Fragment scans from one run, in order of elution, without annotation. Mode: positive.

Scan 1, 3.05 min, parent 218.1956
218.1965 999
130.9810 283
176.9909 273
194.9245 249
197.9262 190
191.9619 183
176.1012 166
182.9757 145
150.9858 142
98.9489 131
185.0453 131
131.9046 128
152.9213 128
167.9441 118
125.9606 114
200.9108 114
133.9042 111
80.9008 107
131.0105 86
211.0459 83
188.8997 79
112.9624 55
173.0541 55

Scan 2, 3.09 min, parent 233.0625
233.0635 999
210.9350 153
140.9596 124
187.0579 94
192.9987 92
80.9161 86
84.9289 84
175.0195 82
116.0579 78
204.8923 78
208.9173 76
176.9868 73
206.9143 73
98.0355 71
198.9709 71
211.9674 69
98.9589 65
107.9386 65
223.0191 65
212.0038 61
140.0163 59
228.9427 48
166.9001 44

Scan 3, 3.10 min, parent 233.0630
233.0633 999
214.8990 124
176.9973 121
192.9585 121
190.9448 111
212.9408 101
178.9633 96
160.8880 93
115.0076 88
142.0247 86
160.9665 86
214.0319 86
189.0269 76
200.9274 76
202.8094 76
101.9579 73
172.9098 73
158.9054 71
193.9578 63
210.9985 63
133.9438 58
183.0122 55
168.9445 50

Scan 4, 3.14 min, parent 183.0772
97.9404 999
141.9356 941
159.9471 666
151.0455 390
158.9527 230
176.9603 221
120.8955 169
78.9921 158
128.9499 144
148.0233 144
165.9023 138
122.9776 129
129.9573 126
137.0031 126
160.0465 126
123.0235 123
131.0074 123
174.9621 123
81.9939 115
84.9288 103
140.9349 103
149.9612 103
160.9548 103
113.9369 98
160.9724 95
166.9583 95
130.9389 92
155.9751 92

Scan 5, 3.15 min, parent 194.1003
194.0994 999
135.0193 517
148.9661 124
167.0053 93
133.9750 91
89.0279 80
174.9415 80
153.1059 78
174.9727 75
130.9652 69
99.9055 67
110.9514 67
84.9268 49

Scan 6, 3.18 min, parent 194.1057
135.0189 999
148.9894 755
130.9780 518
133.0741 407
136.9113 340
152.9276 333
176.9870 296
192.0068 296
156.9937 274
125.9376 252
134.9783 229
130.8632 222
113.9600 207
92.8695 192

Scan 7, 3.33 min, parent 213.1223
213.1252 999
125.9605 781
84.9289 220
143.9739 198
131.9058 133
172.9345 57
166.9921 36
195.1142 32
161.9878 28
195.0852 26
189.9541 23
148.9884 23
149.9187 21
178.9759 20
171.9750 20
170.9399 19
115.0202 18
123.0550 18
194.9156 18
204.9196 16

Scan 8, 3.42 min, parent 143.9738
121.9933 999
103.9792 317
84.9288 259
98.9396 127
101.9256 127
98.0325 124
115.9762 122
138.9295 111
74.9926 95
131.9412 66

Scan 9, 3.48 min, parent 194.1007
194.0986 999
135.0182 490
84.9275 231
177.1071 165
122.9326 118
169.9355 110
139.0122 102
173.9139 97
109.9809 89
134.9375 89
109.9997 87
146.9854 87
125.9367 81
152.9084 76
184.9397 76
90.8728 73
139.1578 73
170.9524 73
151.9311 71
130.9771 68
151.9591 63
138.9196 55
158.9798 50
137.0984 45

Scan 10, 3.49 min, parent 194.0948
135.0190 999
180.0172 295
130.9734 278
189.0220 255
172.0502 250
118.8951 244
187.9016 244
178.0737 238
107.9336 221
97.9182 216
183.0210 210
81.0026 204
133.9579 204
148.9889 204
143.9628 199
188.9495 193
164.9997 182
176.9392 182
100.9654 170
147.9655 159
160.9904 159
84.9309 148
170.9491 148
153.0999 125

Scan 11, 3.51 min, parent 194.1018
194.1000 999
113.9368 161
126.0662 152
130.9768 147
161.0902 122
97.9660 115
139.0550 108
107.0209 106
154.9288 99
135.0175 94
155.9509 94
105.9333 92
184.0127 90
148.9849 76
152.9306 76
151.9557 73
82.9022 71
112.9806 71
170.9255 71
172.9298 69
177.1044 69
84.9297 67
164.8955 67
162.9799 64
171.0250 53
136.0214 46
133.9432 37

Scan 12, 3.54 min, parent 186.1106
163.0915 999
127.0689 428
145.0795 375
146.0851 230
84.9293 191
146.9368 157
154.0258 152
176.9870 129
181.9295 129
164.0983 113
128.9281 110
119.9246 101
100.0385 97
102.9221 97
166.1041 97
128.0372 90
144.9702 85
173.1132 85
78.9885 81
83.0545 81
145.9060 81
161.9487 76
74.9943 74
144.0265 74
125.9610 69
163.9214 69
179.9929 69
86.9269 67

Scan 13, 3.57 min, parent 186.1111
163.0939 999
145.0815 625
143.9757 269
146.0843 269
164.0979 216
186.1100 194
180.9750 185
84.9298 163
127.0672 163
74.9928 149
161.9885 147
163.9242 133
98.9505 130
135.0020 125
178.9759 125
108.0211 119
140.9316 111
126.9422 105
181.1077 102
181.9290 102
101.0121 94
101.9577 89
127.0902 89
150.9873 86
162.9800 83
134.0696 77
107.0214 64
135.9206 55

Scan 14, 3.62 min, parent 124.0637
124.0615 999
113.9384 198
84.9294 167
100.9178 50
81.9076 48
109.9167 41
98.9117 37
107.9234 34
114.9405 34

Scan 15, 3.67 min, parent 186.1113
163.0933 999
145.0814 493
186.1136 319
181.1069 191
84.9302 153
139.9599 107
83.0542 104
127.0718 101
106.9923 92
143.0392 82
130.0893 75
164.1022 70
182.0007 63
145.0119 58
121.0409 55
130.9753 55
162.9823 55
143.9794 52
155.9763 52
145.9073 50
163.9186 50
100.9395 46
161.9886 46
131.9486 43
151.0222 41
162.8967 41
86.0361 40
163.8716 27

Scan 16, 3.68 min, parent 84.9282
84.9310 999
83.9560 102
84.0133 102

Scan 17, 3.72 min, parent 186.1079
163.0922 999
145.0828 779
186.1103 488
127.0698 315
74.9933 264
145.9080 131
84.9266 112
164.0975 108
164.9462 98
163.0047 92
125.9576 90
146.0876 88
124.9365 86
144.9773 86
118.9170 84
117.0496 82
76.9899 80
176.0530 78
140.9644 72
112.9625 69
123.0919 69
144.9311 69
145.9312 67
152.0352 67
156.9583 65
97.9594 63
139.9368 63
97.9388 53

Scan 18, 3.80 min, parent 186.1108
145.0808 999
163.0923 977
127.0693 547
186.1111 319
84.9304 151
99.0354 140
143.9748 123
107.0253 107
128.0704 104
74.9962 98
164.0903 79
89.0119 76
136.0656 73
181.1074 72
114.9319 64
165.0277 57
180.0093 57
103.0302 56
75.9933 54
79.0231 53
88.9380 53
111.0389 53
136.8962 51
130.9770 50
181.9256 48
125.9522 47
161.9942 47
163.0405 47

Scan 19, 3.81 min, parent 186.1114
163.0921 999
145.0785 689
84.9281 326
186.1092 279
74.9941 213
127.0673 210
125.9605 207
167.1255 179
144.9750 160
108.0044 157
164.1003 157
123.0190 150
99.0317 138
161.9852 138
143.9703 128
130.9786 125
162.9792 125
112.9691 119
143.0629 116
168.1293 116
103.0305 106
127.9497 106
102.9434 100
149.1965 100
174.9663 97
161.9220 85
181.1008 81
128.0688 75

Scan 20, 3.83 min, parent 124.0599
124.0627 999
84.9286 101
99.9171 85
81.0398 74
105.9984 62
113.9253 38
115.9372 34

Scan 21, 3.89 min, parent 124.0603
124.0615 999
84.9302 174
113.9382 139
109.9162 70
100.9179 63
97.0344 61
114.9376 61
105.9799 57
122.0691 57
115.9359 50
99.9164 37

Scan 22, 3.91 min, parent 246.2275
246.2309 999
124.0617 522
204.8716 133
229.0399 118
231.0759 99
168.9986 86
144.9703 76
204.9482 76
98.9569 74
169.0613 74
150.9138 71
187.0784 71
115.0076 69
116.9928 67
129.0286 65
219.8999 65
114.8924 63
123.9930 61
158.9884 61
191.0013 59
178.9128 57
97.0344 55
180.9007 55
182.8972 55
170.8907 53
230.1304 51
201.8749 50
156.9141 44

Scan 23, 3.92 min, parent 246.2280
246.2288 999
124.0627 111
228.2181 108
106.0622 61
222.9536 36
95.1329 29
212.9332 28
111.0522 28
105.0069 26
217.0467 25
216.0446 23
170.9896 22
194.8870 22
196.9915 22
187.0366 19
227.1289 19
186.9017 18
202.1988 18
237.0682 18
88.0426 16
114.9780 16
122.9549 16
200.9484 15
170.0971 15
198.9022 13
142.9696 13
163.8774 12
201.0021 11

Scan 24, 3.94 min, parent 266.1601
266.1578 999
210.9585 166
113.0325 130
142.0004 118
208.9649 118
157.9831 112
236.8733 112
216.0621 109
156.8690 106
224.9155 100
139.9734 97
178.9407 94
184.8148 88
206.9538 82
204.9500 79
222.9451 79
136.8971 76
201.0264 67
219.9419 67
207.0015 64

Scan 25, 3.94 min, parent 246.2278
246.2275 999
124.0628 109
227.1685 93
228.2127 42
202.1964 37
88.0458 24
209.1597 24
172.9871 22
84.9286 21
227.1242 20
97.0371 16
168.9539 16
169.0692 15
217.9761 15
156.9682 15
106.0566 13
183.1544 13
181.1570 12
222.9047 12
130.9738 12
81.0373 12
219.0623 11
184.0951 11
204.9878 11
123.9158 10
226.1679 10
142.1046 10
204.9148 10

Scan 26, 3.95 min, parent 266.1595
266.1586 999
240.8925 102
112.0109 63
125.0226 60
157.9927 53
156.8728 52
140.0405 49
193.9874 49
193.0160 45
230.1741 44
207.1193 41
116.9697 37
151.0520 35
134.9191 33
180.9216 29
192.9900 29
172.9759 23

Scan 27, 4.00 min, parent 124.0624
124.0610 999
84.9302 114
105.9799 60

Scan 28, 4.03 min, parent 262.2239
262.2270 999
122.0527 207
159.0332 183
215.0827 165
210.9394 161
132.9962 158
177.9850 146
235.9222 146
231.9385 140
125.9769 131
150.9858 125
88.0437 122
121.0417 122
208.8573 122
251.9299 122
255.9273 122
221.0023 119
196.8798 116
115.0091 113
193.0370 113
253.0638 113
195.0090 110
158.0003 107
176.9766 107
204.8730 107
214.9392 107
217.9617 107
180.8586 104

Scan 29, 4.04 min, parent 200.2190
200.2201 999
116.1163 176
140.9353 159
140.9635 159
176.9549 156
168.9455 120
181.9647 120
151.9962 117
172.9799 115
183.0910 115
138.9502 100
145.9406 98
116.9108 95
174.9686 95
84.9301 93
101.9201 90
177.9344 88
137.9407 83
159.9446 73
146.9420 71
160.9915 68
157.9252 66
158.9363 64
160.9632 64
187.9125 59

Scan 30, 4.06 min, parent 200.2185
200.2192 999
181.9712 198
158.9482 177
183.9650 115
176.9631 104
163.0471 92
140.9347 90
146.9368 90
114.9987 82
117.9281 82
141.9238 82
151.9855 78
112.9666 73
162.9697 73
106.9624 71
129.9285 71
150.8687 68
85.9353 66
188.8676 66
162.9242 64
150.9315 61
194.9560 47
151.0302 45

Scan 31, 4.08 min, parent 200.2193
200.2201 999
128.9677 80
136.9910 78
176.9979 75
140.9396 73
82.9141 71
115.9504 69
133.0420 67
80.9141 62
81.9955 58
114.9446 56
193.0264 54
186.9036 50
159.9440 49
116.1174 47
157.9570 47
109.0722 32
136.0203 32

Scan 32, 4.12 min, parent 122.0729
122.0712 999
113.9384 101
103.9811 70
102.9469 69
118.9975 58
78.9853 52
84.9288 47
105.0144 42

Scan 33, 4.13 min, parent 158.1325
158.1320 999
106.9663 58
124.0184 45
142.9440 36
115.9303 35
143.9743 35
97.0317 33
146.9886 33
84.9328 32
135.9823 31
113.9358 30
112.9634 30
114.9794 30
102.0630 26
147.9633 24
128.9267 22

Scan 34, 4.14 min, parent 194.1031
194.1003 999
135.0196 225
130.9759 149
133.9444 131
121.9685 111
142.9400 94
180.9073 90
106.0068 85
156.9917 85
107.0426 77
139.0485 70
136.0198 63
151.9553 57
114.0059 46
164.0515 35

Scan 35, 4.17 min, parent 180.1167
180.1155 999
158.9479 213
129.9735 152
139.9046 144
97.9599 122
140.9306 119
123.0142 116
99.0000 111
157.9999 111
95.9433 97
140.0191 91
137.0543 89
84.9261 77
137.9021 69
132.9768 58
103.0237 50
125.0365 50

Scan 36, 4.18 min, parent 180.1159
180.1164 999
125.9436 124
123.0131 113
158.9591 99
124.8867 89
93.0040 84
95.9432 84
141.9527 80
132.9776 74
168.0325 74
138.8585 72
138.9876 72
134.9180 70
176.9550 70
134.8562 68
122.9189 54
138.9392 51
150.9317 51
149.0733 47

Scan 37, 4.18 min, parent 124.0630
124.0629 999
115.9361 136
84.9271 99
116.9463 65
81.9059 41
86.9440 41
98.9111 41
115.9174 37
83.0287 35

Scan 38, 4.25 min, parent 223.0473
223.0490 999
207.0165 939
208.0135 383
190.9812 255
141.9327 237
140.9065 202
210.0877 188
209.0236 181
166.2175 159
78.9653 145
191.9872 142
168.9411 138
178.9710 131
167.9752 120
109.0736 113
200.9600 113
217.0297 113
116.9039 110
178.9011 110
181.9928 110
198.9367 110
219.0138 110
132.9691 106
199.9731 103
192.9883 96
101.9228 92
130.9746 89
136.9344 85

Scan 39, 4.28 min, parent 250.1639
250.1658 999
123.0198 172
155.0319 147
152.0969 129
115.9334 114
168.9545 101
184.9288 99
225.9970 96
167.8987 94
187.9245 94
166.9219 89
191.0891 86
229.0534 86
208.0957 84
164.9229 81
80.9174 76
123.0520 76
172.8315 76
190.9546 74
215.1602 74
248.1771 58
137.0365 56
196.9444 53

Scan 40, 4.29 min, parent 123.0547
113.9378 999
123.0581 572
112.0153 342
83.0308 307
100.9161 290
105.9756 273
89.9082 265

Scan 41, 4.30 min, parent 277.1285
277.1279 999
234.9393 160
212.8639 142
170.8349 125
186.0532 118
199.0214 111
255.0469 109
211.9358 101
256.9127 96
232.9885 94
220.0841 92
127.0346 90
152.9991 83
193.9521 83
198.9017 83
148.9956 79
170.8764 79
115.9716 72
249.9587 70
180.0560 68
238.8768 68
162.8984 63
235.9379 63
175.0144 61
194.8410 61
268.9395 59
261.1330 57
206.9128 55

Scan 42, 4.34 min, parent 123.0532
113.9355 999
99.9185 554
109.9136 387
90.9188 254
106.0009 237
98.9599 196
105.9782 191
83.0310 156

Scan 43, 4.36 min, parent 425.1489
425.1490 999
392.8416 177
384.9834 168
200.0666 157
249.0618 139
365.1528 139
209.0440 136
121.0334 130
250.9428 130
186.0616 124
307.0621 124
335.2637 121
113.0360 115
123.0541 115
423.2321 115
325.3792 112
378.9559 109
168.9991 106
410.7802 106
99.9587 103
211.9881 103
314.9950 103
293.1660 100
310.7536 100
368.9314 98
127.0518 95
137.0352 95
229.0322 95

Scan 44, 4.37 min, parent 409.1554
409.1558 999
289.9244 164
149.0730 150
138.9809 142
365.9676 109
237.0913 103
255.8567 103
264.0898 101
383.1584 97
234.0890 95
366.9915 95
252.8653 91
131.0603 81
221.9073 81
101.0312 79
376.9805 79
400.2280 79
161.9555 75
381.8906 75
407.1595 75
254.0580 73
319.1805 73
305.8859 71
314.8341 71
345.2747 71
171.0797 69
210.0639 69
299.0709 69

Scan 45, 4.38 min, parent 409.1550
409.1566 999
158.9386 186
204.9884 179
80.9150 170
318.8718 170
390.9452 148
112.9626 142
336.7989 142
387.4568 142
151.0853 139
251.8571 139
203.0132 130
295.0367 130
309.0744 124
138.0425 121
219.0767 121
166.9527 118
314.8408 118
234.9173 114
313.9138 114
196.0573 111
389.0155 111
216.9182 108
192.0243 105
221.9762 105
271.0345 105
292.8904 105
384.3088 105

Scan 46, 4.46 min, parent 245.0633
245.0638 999
124.0595 216
120.0234 102
175.9159 95
226.8895 87
209.1068 85
143.9679 83
227.9268 83
174.8608 78
219.0128 78
235.0409 78
204.9787 76
158.9056 74
198.9110 74
179.8677 72
226.1533 70
196.9623 68
180.8821 61
222.9012 61
97.9643 59
191.9152 59
174.9807 57
203.9557 57
205.1018 55
236.1021 53
130.8622 51

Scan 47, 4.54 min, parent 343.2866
240.2164 999
241.2220 129
343.2843 104
242.2244 66
341.2472 62
232.9154 53
282.9316 47
186.8244 45
265.8756 40
173.0650 40
293.0363 40
130.9756 38
176.8640 38
84.9981 37
183.1638 37
237.0831 37
289.0445 37
303.0432 36
334.8864 36
219.1577 35
81.9945 32
157.0444 32
226.2060 32
289.9965 32
135.0553 31
138.9276 31
135.9860 30
230.9867 30

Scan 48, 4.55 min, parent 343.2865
240.2163 999
241.2200 181
343.2826 149
341.1432 41
326.2538 34
308.8716 32
165.0662 30
227.0535 29
307.2279 29
229.0660 28
278.8731 26
124.9471 26
187.0930 23
313.9406 23
280.0687 22
323.0567 22
327.9589 22
310.8996 21
209.0077 21
323.2083 21
109.0754 20
172.0612 20

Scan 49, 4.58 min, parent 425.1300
425.1331 999
394.8976 58
145.0310 57
99.9595 54
250.8483 54
409.1809 49
120.9596 48
395.9799 48
370.8780 47
138.9822 46
173.0447 44
423.1840 44
110.9768 43
237.9069 43
281.1695 43
232.9188 42
393.8866 42
161.1093 41
327.9185 41
262.9074 40
268.9735 38
270.0830 38
315.0580 38
371.3700 37
79.9913 36
324.9194 36
391.3564 36
123.0133 34

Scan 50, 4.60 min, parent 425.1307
425.1302 999
142.9129 52
179.0891 48
265.2257 46
354.9381 46
363.1802 44
346.9416 43
357.0458 42
375.9606 42
408.1577 39
174.8770 38
210.0635 38
355.8874 38
330.9863 36
346.8457 35
376.1445 35
405.7982 34
123.0920 33
181.0653 33
222.0584 33
264.8616 33
405.4920 33
323.3838 31
218.9084 30
283.0276 30
288.9102 30
295.1378 30
335.2020 29

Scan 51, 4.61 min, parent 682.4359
409.1544 999
410.1695 353
621.9985 146
339.2854 139
567.7852 129
340.1463 102
262.8660 100
190.9913 97
583.3936 95
607.0840 95
258.9884 93
98.0415 85
134.8705 85
665.4910 85
254.8269 83
398.8685 83
483.0622 78
640.9038 78
138.9828 76
154.0018 73
414.8730 73
429.8499 73
200.8731 71
370.0364 71
391.1678 71
411.1643 71
610.8387 71
484.8233 68

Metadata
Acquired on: maXis
Study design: Evaluation of a fecal sampling kit by LC-MS, comparing swab storage solutions of 95% versus 100% ethanol. Kit components (swabs, solutions) and solvents were run as blanks alongside human fecal swab samples.
Run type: blank
Title: 20200205 FecalKit LCMS Evaluation
Repository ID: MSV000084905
